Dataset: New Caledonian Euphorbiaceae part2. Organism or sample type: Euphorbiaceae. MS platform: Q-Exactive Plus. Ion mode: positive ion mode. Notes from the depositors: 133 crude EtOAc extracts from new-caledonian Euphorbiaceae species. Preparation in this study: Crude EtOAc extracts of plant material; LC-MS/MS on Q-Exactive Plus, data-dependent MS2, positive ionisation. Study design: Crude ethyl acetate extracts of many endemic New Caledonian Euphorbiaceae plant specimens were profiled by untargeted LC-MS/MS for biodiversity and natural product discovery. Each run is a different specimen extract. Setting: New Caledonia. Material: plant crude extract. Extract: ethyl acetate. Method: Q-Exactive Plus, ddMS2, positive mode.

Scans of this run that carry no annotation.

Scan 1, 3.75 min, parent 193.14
TOP [above 70% of base peak]: 119.049
MID [10-30%]: 120.053, 193.142
LOW [below 10%]: 100.076

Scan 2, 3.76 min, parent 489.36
TOP [above 70% of base peak]: 121.101
HIGH [30-70%]: 81.071, 93.070, 95.086, 105.070, 107.086, 109.101, 119.086, 123.117, 133.101, 135.117, 145.101, 147.117, 159.117, 187.148, 251.162
MID [10-30%]: 67.055, 69.071, 71.050, 83.086, 109.065, 121.065, 123.080, 127.112, 131.086, 149.096, 161.132, 163.112, 171.117, 173.132, 175.148, 185.133, 189.128, 189.164, 215.143, 453.336

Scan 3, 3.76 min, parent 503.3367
TOP [above 70% of base peak]: 109.101, 121.101
HIGH [30-70%]: 69.070, 81.070, 95.086, 107.086, 119.086, 133.101, 145.101, 159.117, 239.144, 327.231
MID [10-30%]: 67.055, 71.050, 93.070, 105.070, 109.065, 123.081, 123.117, 125.096, 135.117, 147.117, 149.096, 157.101, 161.096, 161.132, 171.117, 173.132, 183.081, 185.133, 187.148, 199.111, 201.128, 213.128, 325.216, 351.232

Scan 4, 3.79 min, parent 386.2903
TOP [above 70% of base peak]: 88.076
MID [10-30%]: 72.081, 81.070, 86.097, 123.117
LOW [below 10%]: 89.079, 114.092, 124.120, 170.154

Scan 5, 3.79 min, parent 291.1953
TOP [above 70% of base peak]: 81.070, 109.065, 135.080
HIGH [30-70%]: 55.055, 57.034, 57.071, 67.055, 69.070, 79.055, 93.070, 95.086, 105.070, 107.086, 119.086, 131.085, 133.101, 145.101, 149.096, 151.075, 291.195
MID [10-30%]: 83.050, 83.086, 91.055, 95.049, 107.049, 109.101, 111.081, 117.070, 121.065, 121.101, 123.080, 147.117, 157.101, 159.117, 161.096, 273.185

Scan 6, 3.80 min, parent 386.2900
TOP [above 70% of base peak]: 88.076
MID [10-30%]: 72.081, 81.070, 86.097, 123.117
LOW [below 10%]: 95.086, 114.091, 170.154

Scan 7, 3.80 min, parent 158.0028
TOP [above 70% of base peak]: 106.992, 125.003
HIGH [30-70%]: 128.951
MID [10-30%]: 55.935, 78.997, 97.008, 115.964, 117.960, 135.945, 146.961
LOW [below 10%]: 74.938, 88.969, 90.948, 107.951, 116.005, 153.956

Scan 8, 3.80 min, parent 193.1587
TOP [above 70% of base peak]: 135.117
HIGH [30-70%]: 107.086, 119.086, 133.101, 175.148, 193.159
MID [10-30%]: 71.050, 81.070, 93.070, 95.086, 105.070, 109.065, 109.102, 111.081, 119.049, 121.101, 123.081, 123.117, 137.096, 147.117
LOW [below 10%]: 56.965, 67.055, 69.070, 79.055, 83.086, 91.055, 107.960, 108.089, 135.044, 136.120, 149.133, 151.112, 176.152

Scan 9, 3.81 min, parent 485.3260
TOP [above 70% of base peak]: 81.070, 95.086, 107.086, 109.101, 121.101, 123.117
HIGH [30-70%]: 69.070, 71.050, 83.086, 93.070, 111.080, 119.086, 123.080, 133.101, 135.117, 145.101, 147.117, 159.117, 467.315
MID [10-30%]: 55.055, 67.055, 83.050, 109.065, 131.086, 135.080, 149.096, 161.096, 161.132, 163.112, 171.117, 173.133, 175.148, 187.112, 187.148, 189.127, 301.180

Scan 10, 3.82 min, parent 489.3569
TOP [above 70% of base peak]: 95.086, 107.086, 109.101, 121.101
HIGH [30-70%]: 69.070, 81.070, 93.070, 119.086, 123.117, 125.096, 127.112, 133.101, 135.117, 145.101, 147.117, 159.116, 161.132, 187.148, 251.163
MID [10-30%]: 71.050, 99.081, 105.070, 109.065, 135.080, 149.096, 149.132, 151.112, 163.111, 163.148, 171.117, 173.132, 175.149, 185.133, 189.163, 199.148, 215.143

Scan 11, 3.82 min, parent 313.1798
TOP [above 70% of base peak]: 159.080
HIGH [30-70%]: 313.179
MID [10-30%]: 185.096, 267.174
LOW [below 10%]: 145.065, 157.101, 160.084, 211.112, 252.151

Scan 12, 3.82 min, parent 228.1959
TOP [above 70% of base peak]: 95.086
HIGH [30-70%]: 67.055, 81.070, 83.086, 109.101
MID [10-30%]: 55.055, 69.070, 93.070, 97.101, 119.086, 123.117, 133.101, 175.148, 184.133
LOW [below 10%]: 57.070, 71.050, 79.055, 85.065, 91.054, 96.089, 97.065, 105.070, 107.086, 111.081, 121.101, 123.081, 125.096, 137.096, 147.117, 149.132, 151.148, 193.158, 210.185, 212.065

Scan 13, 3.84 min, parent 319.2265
TOP [above 70% of base peak]: 189.127
MID [10-30%]: 69.034, 119.085, 131.085, 133.101, 143.085, 161.132, 171.117, 283.205, 301.215
LOW [below 10%]: 67.055, 81.070, 93.070, 95.086, 105.070, 107.086, 109.101, 111.081, 121.101, 129.070, 137.096, 145.101, 147.117, 149.096, 157.101, 159.117, 173.132, 183.116, 185.133, 190.131, 199.148, 215.179, 225.164, 241.194, 257.189, 265.195

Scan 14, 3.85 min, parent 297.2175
TOP [above 70% of base peak]: 297.217
HIGH [30-70%]: 138.128, 267.206
MID [10-30%]: 84.081, 98.097, 116.107, 142.086, 168.138
LOW [below 10%]: 63.929, 69.070, 82.065, 96.081, 110.060, 112.076, 139.131, 144.102, 150.128, 154.122, 182.117, 195.149, 198.149, 213.160, 214.144, 241.191, 249.195, 268.209, 269.222, 279.206

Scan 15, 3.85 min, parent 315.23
TOP [above 70% of base peak]: 297.217
MID [10-30%]: 267.207, 298.220
LOW [below 10%]: 138.128, 142.086, 159.080, 160.083

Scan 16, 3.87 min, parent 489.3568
TOP [above 70% of base peak]: 121.101
HIGH [30-70%]: 63.904, 81.070, 95.086, 107.086, 109.101, 119.086, 125.096, 133.101, 135.117, 145.101, 147.117, 159.117, 187.148, 251.164, 399.289
MID [10-30%]: 69.070, 71.050, 93.070, 99.081, 105.070, 123.081, 123.117, 127.112, 135.081, 149.096, 149.133, 161.096, 161.132, 171.116, 173.132, 175.148, 185.132, 189.164, 205.158, 273.186

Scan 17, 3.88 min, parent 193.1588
TOP [above 70% of base peak]: 95.086, 175.148, 193.159
HIGH [30-70%]: 81.070, 93.070, 107.086, 109.101, 119.086, 133.101
MID [10-30%]: 57.034, 67.055, 69.070, 71.050, 79.055, 85.065, 91.055, 97.065, 105.070, 111.081, 121.101, 123.080, 135.044, 135.117, 137.096, 147.117, 149.096, 149.132, 171.091
LOW [below 10%]: 55.055, 56.965, 57.071, 83.086, 107.960, 109.065, 121.065, 176.152

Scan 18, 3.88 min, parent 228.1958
TOP [above 70% of base peak]: 95.086
HIGH [30-70%]: 81.070, 83.086, 109.101
MID [10-30%]: 55.055, 67.055, 69.070, 97.102, 119.086, 133.101, 175.148
LOW [below 10%]: 85.065, 93.070, 96.089, 97.065, 107.086, 111.081, 121.101, 123.081, 123.117, 137.096, 147.117, 151.148, 210.185

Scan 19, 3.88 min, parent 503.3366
TOP [above 70% of base peak]: 95.086, 107.086, 109.102, 121.101
HIGH [30-70%]: 69.070, 81.070, 93.070, 105.070, 119.086, 123.117, 133.101, 135.117, 145.101, 147.116, 159.117, 187.148
MID [10-30%]: 55.055, 59.050, 67.055, 71.050, 83.050, 109.065, 123.081, 125.096, 135.080, 147.080, 149.096, 161.096, 161.132, 163.112, 171.117, 173.133, 175.112, 175.148, 199.112, 219.138

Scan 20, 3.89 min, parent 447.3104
TOP [above 70% of base peak]: 251.164
HIGH [30-70%]: 121.101, 145.101, 187.148
MID [10-30%]: 81.070, 95.086, 107.086, 109.101, 111.044, 119.086, 133.101, 135.117, 147.117, 159.117, 161.133, 163.112, 177.127, 177.164, 181.122, 205.158, 252.167
LOW [below 10%]: 63.890, 93.070, 105.070, 109.065, 123.081, 123.117, 131.086, 135.081, 137.060, 149.096, 163.148, 188.151, 195.138, 205.122, 247.170

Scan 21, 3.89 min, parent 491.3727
TOP [above 70% of base peak]: 121.101
HIGH [30-70%]: 95.086, 109.065, 109.101, 111.044, 189.164
MID [10-30%]: 69.070, 81.070, 93.070, 99.081, 105.070, 107.086, 119.085, 123.117, 127.112, 133.101, 135.117, 137.060, 139.112, 145.101, 147.117, 149.133, 159.116, 161.132, 187.148, 189.128, 215.144, 217.158, 335.182
LOW [below 10%]: 71.050, 113.060, 149.096, 161.096, 163.111, 173.132, 201.128

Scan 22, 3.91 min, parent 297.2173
TOP [above 70% of base peak]: 297.217
HIGH [30-70%]: 69.070, 138.128, 267.207
MID [10-30%]: 83.086, 84.081, 84.960, 85.029, 98.097, 116.107, 142.086, 145.050, 154.123, 168.138
LOW [below 10%]: 55.055, 56.965, 57.071, 67.055, 79.055, 81.070, 82.066, 93.070, 95.086, 99.044, 107.086, 109.102, 112.076, 121.101, 150.127, 198.149, 241.192, 266.171, 268.210, 269.223, 279.206, 292.078

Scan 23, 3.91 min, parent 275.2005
TOP [above 70% of base peak]: 105.070, 119.086, 133.101, 147.117, 275.200
HIGH [30-70%]: 81.070, 91.055, 95.086, 145.101, 159.117
MID [10-30%]: 55.055, 63.897, 67.055, 69.070, 79.055, 83.086, 93.070, 107.086, 109.101, 121.101, 131.085, 161.132, 173.132, 257.190
LOW [below 10%]: 71.050, 97.102, 109.065, 117.070, 134.104, 135.117, 148.120, 149.096, 157.101, 171.117, 183.117, 239.179

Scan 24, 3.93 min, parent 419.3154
TOP [above 70% of base peak]: 251.164
HIGH [30-70%]: 145.101, 187.148
MID [10-30%]: 81.070, 93.070, 95.086, 107.086, 109.101, 119.086, 121.101, 123.117, 133.101, 135.081, 135.117, 147.117, 153.127, 159.117, 161.132, 163.111, 205.158, 252.167
LOW [below 10%]: 69.070, 105.070, 109.065, 111.044, 111.081, 123.081, 125.096, 137.059, 149.096, 149.132, 163.148, 177.163, 223.170, 235.142, 255.173

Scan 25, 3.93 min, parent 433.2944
TOP [above 70% of base peak]: 107.086, 121.101, 187.148
HIGH [30-70%]: 63.898, 69.034, 95.086, 109.101, 119.086, 133.101, 135.117, 145.101, 147.117, 149.096, 159.117, 161.132, 171.118, 173.133, 185.132, 199.148, 215.144, 237.164, 251.161, 379.264, 397.274, 415.285
MID [10-30%]: 81.070, 93.070, 105.070, 163.112, 167.106, 183.116, 189.163, 205.159, 255.173, 337.254, 355.264

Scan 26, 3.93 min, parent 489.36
TOP [above 70% of base peak]: 95.086, 109.101, 121.101
HIGH [30-70%]: 69.070, 81.070, 93.070, 107.086, 119.086, 123.117, 133.101, 135.117, 145.101, 147.117, 159.117, 161.132, 173.132, 187.148
MID [10-30%]: 67.055, 71.050, 83.086, 105.070, 123.081, 127.112, 135.080, 149.096, 157.101, 161.096, 171.117, 175.148, 185.132, 189.127, 199.148, 203.143, 273.185, 299.200, 471.346

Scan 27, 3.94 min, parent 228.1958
TOP [above 70% of base peak]: 95.086
HIGH [30-70%]: 67.055, 81.070, 83.086, 109.101
MID [10-30%]: 55.055, 69.070, 93.070, 97.102, 119.086, 133.101, 175.148
LOW [below 10%]: 71.050, 79.055, 85.065, 96.089, 97.065, 105.070, 107.086, 111.081, 123.117, 137.096, 147.117, 151.148, 210.185

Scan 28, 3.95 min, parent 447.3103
TOP [above 70% of base peak]: 109.101, 121.101, 275.200
HIGH [30-70%]: 63.938, 95.086, 107.086, 119.086, 133.101, 135.117, 145.101, 147.117, 187.148, 251.163
MID [10-30%]: 81.070, 93.070, 105.070, 109.065, 123.080, 123.117, 149.096, 159.117, 161.096, 161.132, 163.112, 173.132, 177.128, 181.123, 183.117, 185.132, 199.147, 205.158, 225.163, 383.292, 393.279, 411.290, 429.302

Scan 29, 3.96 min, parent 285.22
TOP [above 70% of base peak]: 285.221
HIGH [30-70%]: 95.086, 109.101, 131.086, 227.179, 267.210
MID [10-30%]: 69.070, 81.070, 83.086, 93.070, 105.070, 107.086, 117.070, 119.086, 121.101, 133.101, 135.117, 143.085, 145.101, 147.117, 157.101, 159.117, 169.101, 171.117, 173.132, 183.117, 185.132, 187.148, 197.132, 199.148, 211.148, 213.164, 215.143, 225.163, 229.159, 239.179

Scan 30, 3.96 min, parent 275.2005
TOP [above 70% of base peak]: 105.070, 133.101, 147.117, 275.200
HIGH [30-70%]: 91.055, 119.086
MID [10-30%]: 55.055, 67.055, 69.070, 79.055, 81.070, 83.086, 93.070, 95.086, 107.086, 109.101, 117.070, 121.101, 131.086, 145.101, 159.117, 161.132, 257.189
LOW [below 10%]: 97.102, 106.073, 109.065, 134.104, 135.117, 148.120, 149.096, 157.101, 171.117, 173.132, 183.117, 185.132, 239.179

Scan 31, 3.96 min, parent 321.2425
TOP [above 70% of base peak]: 109.101, 173.132, 285.221
HIGH [30-70%]: 83.086, 95.086, 121.101, 127.112, 131.086, 133.101, 135.117, 145.101, 159.117, 267.211
MID [10-30%]: 55.055, 69.070, 81.070, 93.070, 105.070, 107.086, 117.070, 119.086, 143.086, 147.117, 157.101, 171.117, 185.133, 187.148, 191.143, 197.132, 201.164, 211.148, 215.143, 227.179, 229.195, 286.225, 303.231

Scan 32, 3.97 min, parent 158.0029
TOP [above 70% of base peak]: 106.992, 125.003
MID [10-30%]: 55.935, 78.998, 97.008, 102.092, 115.964, 117.960, 128.951, 135.945
LOW [below 10%]: 74.938, 88.969, 90.948, 107.951, 116.006, 146.961

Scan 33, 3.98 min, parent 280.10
TOP [above 70% of base peak]: 219.057, 280.096
MID [10-30%]: 201.046, 220.060
LOW [below 10%]: 149.023, 202.049

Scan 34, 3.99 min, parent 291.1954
TOP [above 70% of base peak]: 81.070, 93.070, 119.086, 135.080
HIGH [30-70%]: 55.055, 57.034, 63.967, 67.055, 69.070, 79.055, 83.086, 91.055, 95.086, 105.070, 107.086, 109.065, 109.101, 117.070, 121.101, 131.086, 133.101, 145.101, 147.080, 149.096, 157.101, 159.117, 161.096, 217.158, 273.184, 291.195
MID [10-30%]: 85.065, 95.050, 121.065, 123.081, 151.075, 207.138

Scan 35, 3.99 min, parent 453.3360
TOP [above 70% of base peak]: 109.101
HIGH [30-70%]: 69.071, 81.070, 95.086, 107.086, 119.086, 121.101, 133.101, 135.117, 147.117, 159.117
MID [10-30%]: 67.055, 83.086, 93.070, 105.070, 109.065, 123.117, 145.101, 147.080, 149.096, 149.133, 157.101, 161.096, 161.132, 171.117, 173.132, 175.148, 185.132, 187.148, 199.112, 199.148, 201.128, 201.164, 215.143, 217.158, 453.333

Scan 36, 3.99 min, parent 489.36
TOP [above 70% of base peak]: 95.086, 109.101, 121.101
HIGH [30-70%]: 69.070, 71.050, 81.070, 93.070, 107.086, 119.086, 123.117, 127.111, 133.101, 135.117, 145.101, 147.117, 159.117, 161.132, 187.148, 251.163
MID [10-30%]: 67.055, 83.086, 105.070, 125.096, 149.096, 149.132, 157.100, 161.096, 163.112, 163.147, 173.133, 175.148, 185.132, 189.164, 203.142, 215.143, 289.179

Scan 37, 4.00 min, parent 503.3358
TOP [above 70% of base peak]: 95.086, 121.101
HIGH [30-70%]: 69.070, 71.050, 81.070, 93.070, 107.086, 109.101, 119.085, 123.117, 133.101, 135.117, 145.101, 147.117, 159.116, 187.148, 251.163
MID [10-30%]: 85.065, 99.044, 99.081, 105.070, 123.080, 125.096, 135.080, 137.096, 157.101, 161.096, 161.132, 163.111, 171.117, 173.096, 173.132, 175.111, 189.127, 189.164, 201.127

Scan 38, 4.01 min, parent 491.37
TOP [above 70% of base peak]: 95.086, 109.101, 121.101
HIGH [30-70%]: 63.935, 81.070, 107.086, 119.086, 123.117, 133.101, 135.117, 145.101, 147.117, 149.132, 159.117, 161.133, 163.148, 173.133, 175.148, 187.148, 189.164, 243.175, 329.248, 473.362, 491.372
MID [10-30%]: 69.071, 71.050, 85.065, 93.070, 105.070, 121.065, 123.081, 125.096, 127.112, 149.096, 189.128, 251.161

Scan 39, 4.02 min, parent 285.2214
TOP [above 70% of base peak]: 285.221
HIGH [30-70%]: 109.102, 131.086, 227.179, 267.211
MID [10-30%]: 81.070, 95.086, 107.086, 117.070, 119.086, 121.101, 133.101, 135.117, 143.086, 145.101, 157.101, 159.117, 171.117, 173.132, 183.117, 185.133, 187.148, 197.132, 201.164, 211.148, 225.164, 229.159, 239.179, 243.174
LOW [below 10%]: 105.070, 147.117, 161.132, 213.164, 215.143, 229.195, 257.226

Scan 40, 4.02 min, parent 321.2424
TOP [above 70% of base peak]: 285.221
HIGH [30-70%]: 95.086, 109.101, 159.117, 173.132, 185.132, 201.164, 203.143, 227.180, 267.211
MID [10-30%]: 55.055, 81.070, 83.086, 93.070, 105.070, 117.070, 121.101, 127.112, 131.086, 133.101, 135.117, 145.101, 147.117, 157.101, 161.132, 171.117, 177.128, 187.148, 191.143, 197.133, 215.143, 219.175, 239.179, 257.226, 286.224, 303.232
